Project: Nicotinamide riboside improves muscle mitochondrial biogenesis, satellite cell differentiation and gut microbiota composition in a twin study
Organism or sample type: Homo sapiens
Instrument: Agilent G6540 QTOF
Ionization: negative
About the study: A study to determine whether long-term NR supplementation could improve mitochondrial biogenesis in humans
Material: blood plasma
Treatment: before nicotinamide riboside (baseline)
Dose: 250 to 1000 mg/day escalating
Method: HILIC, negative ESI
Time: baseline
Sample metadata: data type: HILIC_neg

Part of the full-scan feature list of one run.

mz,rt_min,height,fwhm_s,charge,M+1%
572.996,0.73,1.1e3,7,-,-
721.002,0.73,1.0e3,16,-,-
571.000,0.74,1.3e3,34,-,-
180.878,0.74,1.0e3,3,-,-
312.994,0.75,1.1e3,4,-,-
525.000,0.75,9.7e2,3,-,-
719.006,0.75,9.5e2,24,-,-
873.012,0.75,8.8e2,10,-,-
771.006,0.76,9.9e2,37,-,-
644.999,0.76,9.3e2,15,-,-
162.998,0.76,8.9e2,3,-,-
402.995,0.77,1.2e3,12,-,-
204.066,0.77,1.2e3,3,-,-
354.991,0.77,1.1e3,3,-,-
534.994,0.77,1.0e3,7,-,-
683.002,0.77,9.0e2,8,-,-
609.005,0.78,9.8e2,4,-,-
759.011,0.78,9.6e2,8,-,-
845.005,0.78,9.6e2,10,-,-
923.004,0.78,8.8e2,11,-,-
870.547,0.79,1.3e3,9,-,-
330.995,0.79,1.1e3,4,-,-
479.000,0.79,1.0e3,5,-,-
310.995,0.79,8.2e2,13,-,-
342.992,0.80,1.2e3,7,-,-
302.994,0.80,1.1e3,4,-,-
729.009,0.80,9.0e2,9,-,-
360.996,0.81,1.0e3,6,-,-
638.999,0.81,1.0e3,6,-,-
758.992,0.81,8.6e2,5,-,-
364.991,0.81,8.6e2,8,-,-
288.994,0.81,8.6e2,15,-,-
364.995,0.82,1.2e3,13,-,-
256.986,0.82,1.0e3,14,-,-
558.990,0.82,9.3e2,4,-,-
518.995,0.83,1.2e3,15,-,-
634.991,0.83,9.9e2,3,-,-
811.004,0.83,9.4e2,6,-,-
996.998,0.83,9.1e2,7,-,-
613.009,0.85,8.8e2,2,-,-
780.997,0.85,8.6e2,5,-,-
480.994,0.86,1.1e3,6,-,-
791.003,0.86,9.1e2,35,-,-
242.988,0.86,8.8e2,4,-,-
404.992,0.86,8.7e2,5,-,-
935.016,0.86,8.4e2,12,-,-
474.991,0.87,1.0e3,6,-,-
855.658,0.87,9.0e2,4,-,-
582.993,0.88,1.1e3,6,-,-
236.980,0.88,8.2e2,13,-,-
460.998,0.89,8.5e2,5,-,-
314.994,0.90,1.1e3,4,-,-
436.991,0.90,1.1e3,3,-,-
423.005,0.90,1.1e3,6,-,-
420.998,0.90,9.9e2,16,-,-
312.990,0.90,9.8e2,9,-,-
476.993,0.90,9.8e2,10,-,-
733.002,0.90,9.5e2,8,-,-
284.998,0.90,9.0e2,7,-,-
339.000,0.91,1.2e3,10,-,-
428.999,0.91,9.6e2,6,-,-
495.000,0.91,9.5e2,7,-,-
919.000,0.91,8.3e2,6,-,-
789.004,0.91,8.2e2,26,-,-
354.990,0.92,1.2e3,4,-,-
341.000,0.92,1.1e3,6,-,-
569.008,0.92,1.1e3,6,-,-
857.639,0.92,9.9e2,3,-,-
703.003,0.92,9.8e2,20,-,-
336.995,0.92,9.6e2,7,-,-
773.011,0.92,9.0e2,5,-,-
773.579,0.92,8.9e2,4,-,-
907.008,0.92,8.5e2,9,-,-
655.008,0.93,1.2e3,4,-,-
632.999,0.93,1.2e3,49,-,-
372.997,0.93,1.1e3,8,-,-
841.010,0.93,1.1e3,28,-,-
813.013,0.93,9.4e2,5,-,-
691.005,0.93,9.3e2,6,-,-
290.999,0.93,9.1e2,4,-,-
777.005,0.93,9.0e2,23,-,-
352.996,0.93,8.8e2,7,-,-
530.997,0.93,8.3e2,5,-,-
737.530,0.94,1.2e3,5,-,-
661.000,0.94,1.1e3,28,-,-
460.992,0.94,9.0e2,5,-,-
785.003,0.94,8.6e2,5,-,-
348.999,0.95,8.8e2,7,-,-
639.007,0.95,8.5e2,6,-,-
790.571,0.96,1.2e3,2,-,-
346.992,0.96,9.7e2,5,-,-
738.999,0.96,9.0e2,28,-,-
545.004,0.97,1.2e3,6,-,-
268.986,0.99,1.2e3,4,-,-
679.005,0.99,1.0e3,31,-,-
921.014,0.99,9.1e2,17,-,-
831.002,1.00,9.6e2,13,-,-
524.999,1.01,1.2e3,18,-,-
338.997,1.01,1.1e3,4,-,-
304.990,1.01,1.1e3,8,-,-
602.999,1.01,1.1e3,25,-,-
753.004,1.01,1.1e3,39,-,-
823.006,1.01,9.9e2,26,-,-
951.012,1.01,8.3e2,30,-,-
314.993,1.02,1.3e3,6,-,-
487.002,1.02,1.3e3,6,-,-
534.994,1.02,1.3e3,14,-,-
663.003,1.02,1.3e3,64,-,-
880.614,1.02,1.3e3,2,-,-
563.002,1.02,1.2e3,39,-,-
330.996,1.02,1.2e3,10,-,-
654.998,1.02,1.2e3,24,-,-
520.995,1.02,1.2e3,14,-,-
57.035,1.02,1.2e3,2,-,-
751.004,1.02,1.2e3,52,-,-
748.999,1.02,1.1e3,15,-,-
769.009,1.02,1.1e3,17,-,-
727.003,1.02,1.1e3,43,-,-
765.006,1.02,1.1e3,15,-,-
725.003,1.02,1.1e3,16,-,-
560.999,1.02,1.1e3,22,-,-
613.002,1.02,1.1e3,21,-,-
608.999,1.02,1.0e3,23,-,-
238.995,1.02,1.0e3,8,-,-
683.001,1.02,1.0e3,23,-,-
855.005,1.02,1.0e3,9,-,-
146.988,1.02,9.9e2,4,-,-
693.010,1.02,9.8e2,13,-,-
741.002,1.02,9.7e2,33,-,-
805.009,1.02,9.4e2,7,-,-
883.009,1.02,9.4e2,22,-,-
745.002,1.02,9.3e2,28,-,-
743.007,1.02,9.1e2,13,-,-
844.998,1.02,8.9e2,17,-,-
813.002,1.02,8.9e2,21,-,-
1057.010,1.02,8.9e2,8,-,-
821.005,1.02,8.7e2,13,-,-
901.004,1.02,8.2e2,25,-,-
552.997,1.04,1.3e3,17,-,-
515.000,1.04,1.3e3,18,-,-
617.000,1.04,1.3e3,37,-,-
558.999,1.04,1.3e3,16,-,-
548.999,1.04,1.3e3,18,1,49
757.001,1.04,1.2e3,23,-,-
576.998,1.04,1.2e3,38,-,-
629.005,1.04,1.2e3,22,-,-
594.996,1.04,1.2e3,11,-,-
380.998,1.04,1.2e3,12,-,-
538.996,1.04,1.2e3,13,-,-
566.997,1.04,1.2e3,24,-,-
643.000,1.04,1.2e3,16,-,-
596.999,1.04,1.2e3,23,-,-
312.996,1.04,1.2e3,7,-,-
224.996,1.04,1.2e3,4,-,-
715.006,1.04,1.1e3,13,1,43
817.006,1.04,1.1e3,34,-,-
646.998,1.04,1.1e3,22,-,-
620.998,1.04,1.1e3,14,-,-
625.004,1.04,1.1e3,34,-,-
671.000,1.04,1.1e3,50,-,-
635.000,1.04,1.1e3,16,1,44
478.997,1.04,1.1e3,17,-,-
293.176,1.04,1.1e3,2,-,-
763.003,1.04,1.1e3,30,-,-
242.989,1.04,1.1e3,10,-,-
721.006,1.04,1.1e3,17,1,44
638.996,1.04,1.0e3,20,-,-
282.982,1.04,1.0e3,6,-,-
787.002,1.04,1.0e3,7,-,-
222.996,1.04,1.0e3,7,-,-
759.009,1.04,9.8e2,8,-,-
839.005,1.04,9.8e2,32,-,-
477.161,1.04,9.7e2,3,-,-
857.000,1.04,9.7e2,50,-,-
919.014,1.04,9.6e2,10,-,-
176.998,1.04,9.4e2,9,-,-
783.004,1.04,9.3e2,32,-,-
805.000,1.04,9.2e2,11,-,-
853.007,1.04,9.1e2,35,-,-
772.999,1.04,9.0e2,34,-,-
887.007,1.04,8.9e2,22,-,-
865.000,1.04,8.8e2,13,-,-
796.993,1.04,8.6e2,5,-,-
282.997,1.04,8.5e2,10,-,-
911.008,1.04,8.2e2,10,-,-
515.003,1.05,1.3e3,8,-,-
526.996,1.05,1.3e3,9,-,-
615.004,1.05,1.2e3,10,-,-
410.996,1.05,1.2e3,24,-,-
675.001,1.05,1.2e3,15,-,-
442.995,1.05,1.2e3,27,-,-
734.998,1.05,1.2e3,13,-,-
286.991,1.05,1.2e3,13,-,-
713.007,1.05,1.1e3,20,-,-
747.003,1.05,1.1e3,74,-,-
570.995,1.05,1.1e3,24,-,-
686.998,1.05,1.1e3,15,-,-
446.997,1.05,1.1e3,10,-,-
266.990,1.05,1.1e3,4,-,-
477.001,1.05,1.1e3,11,-,-
733.008,1.05,1.0e3,26,-,-
829.006,1.05,1.0e3,46,-,-
349.002,1.05,1.0e3,6,-,-
709.001,1.05,1.0e3,31,-,-
252.992,1.05,9.9e2,12,-,-
641.000,1.05,9.8e2,25,-,-
209.005,1.05,9.8e2,6,-,-
645.004,1.05,9.5e2,11,-,-
801.009,1.05,9.3e2,12,-,-
192.990,1.05,9.0e2,9,-,-
895.000,1.05,8.9e2,17,-,-
819.004,1.05,8.8e2,15,-,-
863.001,1.05,8.5e2,17,-,-
793.005,1.05,8.3e2,17,-,-
462.997,1.06,1.3e3,27,-,-
322.994,1.06,1.3e3,17,-,-
250.992,1.06,1.2e3,17,-,-
402.996,1.06,1.2e3,15,-,-
370.996,1.06,1.2e3,29,-,-
284.996,1.06,1.2e3,7,-,-
346.996,1.06,1.1e3,32,-,-
296.995,1.06,1.1e3,20,-,-
761.003,1.06,1.0e3,27,-,-
208.985,1.06,1.0e3,11,-,-
329.000,1.06,9.8e2,4,-,-
820.992,1.06,8.5e2,9,-,-
789.011,1.06,8.4e2,9,-,-
396.994,1.09,1.3e3,40,-,-
595.000,1.09,1.0e3,17,-,-
867.010,1.09,8.9e2,38,-,-
680.993,1.10,1.1e3,6,-,-
575.002,1.10,9.9e2,20,-,-
412.990,1.10,8.8e2,5,-,-
406.989,1.11,1.2e3,4,-,-
603.003,1.11,1.0e3,6,-,-
291.002,1.11,1.0e3,3,-,-
454.994,1.11,9.8e2,3,-,-
720.997,1.11,8.8e2,12,-,-
434.993,1.12,1.2e3,23,-,-
354.993,1.12,9.6e2,5,-,-
859.008,1.12,8.7e2,48,-,-
350.992,1.14,1.3e3,6,-,-
588.329,1.14,1.1e3,4,-,-
558.991,1.14,1.0e3,4,-,-
378.993,1.15,9.5e2,7,-,-
714.998,1.15,9.1e2,14,-,-
676.993,1.15,8.8e2,11,-,-
348.996,1.15,8.8e2,10,-,-
681.002,1.15,8.6e2,12,-,-
722.998,1.15,8.3e2,7,-,-
372.998,1.16,1.3e3,10,-,-
486.995,1.16,1.1e3,17,-,-
569.003,1.16,9.3e2,9,-,-
580.997,1.16,9.1e2,13,-,-
524.334,1.16,9.0e2,4,-,-
795.008,1.16,8.2e2,17,-,-
247.000,1.17,9.3e2,10,-,-
811.008,1.17,8.9e2,22,-,-
371.001,1.17,8.9e2,7,-,-
593.005,1.17,8.8e2,16,-,-
467.000,1.17,8.7e2,5,-,-
556.314,1.18,9.9e2,4,-,-
703.007,1.18,9.3e2,8,-,-
554.303,1.19,9.5e2,2,-,-
601.005,1.19,8.6e2,7,-,-
304.995,1.19,8.6e2,6,-,-
610.993,1.19,8.5e2,4,-,-
322.989,1.19,8.3e2,5,-,-
360.991,1.20,1.2e3,25,-,-
547.002,1.20,1.1e3,8,-,-
531.001,1.20,1.1e3,8,-,-
240.990,1.20,9.2e2,6,-,-
590.994,1.20,8.7e2,6,-,-
723.004,1.20,8.4e2,27,-,-
288.995,1.21,9.8e2,6,-,-
342.985,1.21,9.5e2,6,-,-
777.006,1.21,9.1e2,24,-,-
719.002,1.21,8.4e2,13,-,-
480.310,1.22,8.3e2,2,-,-
510.994,1.22,8.3e2,6,-,-
492.994,1.23,1.2e3,5,-,-
474.990,1.23,1.1e3,7,-,-
509.000,1.23,1.1e3,11,-,-
412.995,1.23,9.3e2,12,-,-
278.990,1.23,8.3e2,16,-,-
542.997,1.24,1.3e3,28,-,-
624.998,1.24,9.1e2,58,-,-
603.000,1.25,1.1e3,25,-,-
538.992,1.25,8.4e2,5,-,-
791.001,1.25,8.3e2,4,-,-
694.998,1.25,8.3e2,8,-,-
598.999,1.25,8.3e2,6,-,-
558.330,1.26,1.2e3,5,-,-
526.994,1.26,1.1e3,9,-,-
404.995,1.26,1.0e3,26,-,-
430.995,1.27,1.2e3,4,-,-
1111.693,1.27,1.2e3,4,1,50
428.998,1.27,9.3e2,7,-,-
190.994,1.27,8.9e2,35,-,-
528.994,1.28,1.2e3,7,-,-
394.990,1.28,1.1e3,4,-,-
934.993,1.28,8.5e2,6,-,-
743.000,1.28,8.5e2,7,-,-
238.995,1.28,8.2e2,10,-,-
305.001,1.28,8.2e2,6,-,-
556.315,1.29,1.2e3,4,-,-
637.001,1.29,1.0e3,21,-,-
881.004,1.29,8.9e2,11,-,-
342.992,1.30,1.1e3,12,-,-
506.326,1.30,9.6e2,2,-,-
398.998,1.30,9.6e2,15,-,-
454.998,1.31,1.2e3,14,-,-
354.991,1.31,1.2e3,17,-,-
380.998,1.31,1.1e3,9,-,-
410.994,1.31,9.6e2,25,-,-
544.995,1.31,9.5e2,8,-,-
554.303,1.32,1.2e3,2,-,-
488.993,1.32,1.1e3,7,-,-
348.992,1.32,1.0e3,9,-,-
442.998,1.32,9.7e2,17,-,-
455.005,1.32,9.5e2,7,-,-
809.005,1.32,9.3e2,45,-,-
428.991,1.32,9.2e2,4,-,-
392.993,1.32,9.1e2,15,-,-
524.998,1.32,8.8e2,9,-,-
456.994,1.33,1.2e3,7,-,-
705.005,1.33,1.1e3,13,-,-
511.000,1.33,1.0e3,10,-,-
697.008,1.33,1.0e3,15,-,-
286.989,1.33,9.1e2,11,-,-
394.994,1.33,9.0e2,7,-,-
743.004,1.33,8.9e2,24,-,-
360.991,1.33,8.7e2,4,-,-
607.002,1.33,8.7e2,14,-,-
236.980,1.33,8.5e2,13,-,-
492.999,1.33,8.3e2,4,-,-
470.997,1.34,1.1e3,28,-,-
527.001,1.34,1.1e3,23,-,-
254.991,1.34,1.0e3,5,-,-
468.990,1.34,9.8e2,8,-,-
366.996,1.34,9.3e2,4,-,-
260.997,1.34,8.4e2,9,-,-
717.009,1.34,8.3e2,6,-,-
709.007,1.34,8.2e2,8,-,-
1554.997,1.35,1.2e3,3,1,103
436.994,1.35,1.2e3,15,-,-
727.010,1.35,1.0e3,5,-,-
302.990,1.36,1.1e3,12,-,-
334.995,1.36,1.1e3,21,-,-
625.007,1.36,1.0e3,7,-,-
828.998,1.36,8.9e2,9,-,-
516.997,1.37,1.3e3,23,-,-
450.997,1.37,1.2e3,24,-,-
488.999,1.37,1.2e3,16,-,-
801.008,1.37,1.0e3,20,-,-
641.000,1.37,9.6e2,26,-,-
621.001,1.37,8.7e2,13,-,-
362.998,1.37,8.6e2,6,-,-
444.992,1.38,1.2e3,18,-,-
514.994,1.38,1.2e3,10,-,-
292.987,1.38,9.9e2,19,-,-
479.000,1.38,9.8e2,23,-,-
765.005,1.38,9.3e2,23,-,-
430.995,1.38,9.0e2,6,-,-
449.253,1.38,9.0e2,5,-,-
572.998,1.39,1.1e3,15,-,-
596.358,1.39,1.1e3,2,-,-
731.005,1.39,1.1e3,15,-,-
428.993,1.39,1.0e3,17,-,-
331.001,1.39,1.0e3,6,-,-
531.004,1.39,9.7e2,5,-,-
739.001,1.39,8.6e2,20,-,-
644.999,1.40,1.1e3,36,-,-
447.000,1.40,9.7e2,4,-,-
520.999,1.40,9.5e2,32,-,-
480.995,1.41,1.2e3,17,-,-
597.003,1.41,1.1e3,23,-,-
362.993,1.41,9.6e2,26,-,-
594.999,1.41,8.9e2,4,-,-
242.986,1.41,8.2e2,9,-,-
218.990,1.42,1.2e3,5,-,-
455.002,1.42,1.1e3,12,-,-
587.001,1.42,1.0e3,29,-,-
797.011,1.42,9.5e2,19,-,-
675.000,1.42,9.2e2,19,-,-
444.999,1.42,9.0e2,4,-,-
501.002,1.42,8.6e2,4,-,-
382.995,1.43,1.2e3,21,-,-
320.994,1.43,1.2e3,14,-,-
230.990,1.43,1.1e3,3,-,-
508.991,1.43,1.0e3,15,-,-
649.001,1.43,9.9e2,28,-,-
302.995,1.43,9.4e2,4,-,-
837.008,1.43,9.0e2,10,-,-
212.994,1.43,8.7e2,10,-,-
478.992,1.43,8.6e2,7,-,-
639.000,1.43,8.5e2,16,-,-
699.004,1.43,8.3e2,23,-,-
438.997,1.44,1.3e3,19,-,-
307.000,1.44,1.2e3,9,-,-
